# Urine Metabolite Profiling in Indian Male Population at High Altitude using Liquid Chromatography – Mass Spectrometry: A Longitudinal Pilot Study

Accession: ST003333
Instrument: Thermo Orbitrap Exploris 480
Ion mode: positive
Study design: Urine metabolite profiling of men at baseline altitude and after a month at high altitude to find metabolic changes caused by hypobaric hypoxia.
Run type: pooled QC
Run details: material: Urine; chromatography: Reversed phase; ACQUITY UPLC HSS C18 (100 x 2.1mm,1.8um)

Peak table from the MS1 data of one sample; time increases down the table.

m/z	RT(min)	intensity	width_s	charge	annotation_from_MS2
182.081	4.35	2.6e7	4	1	C9H12NO3+
276.181	4.36	1.5e8	5	1	CAR 6:0;O, C13H25NO5 [M+H]+
304.151	4.36	7.4e7	7	1	C12H22N3O6+
302.196	4.38	2.1e8	4	1	CAR 8:1;O, C15H27NO5 [M+H]+
114.066	4.38	1.1e8	6	-
247.129	4.38	8.1e7	5	1	C10H19N2O5+
188.071	4.39	1.0e9	5	1
205.097	4.39	5.4e8	5	1	C11H13N2O2+
146.060	4.39	7.1e7	5	1
295.165	4.39	4.3e7	5	1
159.092	4.39	2.7e7	5	-
549.172	4.39	2.3e7	4	1
530.177	4.41	1.3e8	4	1
488.152	4.43	1.4e8	5	1
256.129	4.43	1.1e8	5	1	C11H18N3O4+
284.062	4.44	1.8e8	5	1	C9H18NO5S2+
285.145	4.48	1.9e8	6	1	C13H21N2O5+
229.155	4.48	2.8e7	7	1
261.145	4.49	1.5e8	5	1	gamma-Glutamylleucine, C11H20N2O5 [M+H]+
181.072	4.49	7.7e7	4	1
287.160	4.49	2.8e7	5	1
181.061	4.51	3.8e8	5	1
298.097	4.51	1.8e8	4	1	5'-methylthioadenosine, C11H15N5O3S [M+H]+
135.055	4.51	3.4e7	5	1
875.362	4.51	3.2e7	5	1
255.134	4.51	2.3e7	5	1
231.134	4.52	6.7e7	5	1	C10H19N2O4+
474.174	4.52	2.4e7	5	1
300.181	4.54	4.0e7	8	1	C15H26NO5+
326.087	4.54	2.6e7	4	1	C14H16NO8+
426.213	4.56	4.5e7	5	1
326.160	4.56	2.8e7	4	1
296.149	4.57	1.7e8	4	1	C15H22NO5+
151.039	4.57	5.5e7	4	1
206.102	4.59	3.9e7	3	1	C8H16NO5+
301.139	4.60	8.7e8	5	1	C13H21N2O6+
189.076	4.60	1.2e8	5	1	C8H13O5+
283.129	4.60	7.2e7	5	1	C13H19N2O5+
601.272	4.60	6.3e7	4	1	C26H41N4O12+
211.058	4.60	5.3e7	4	1
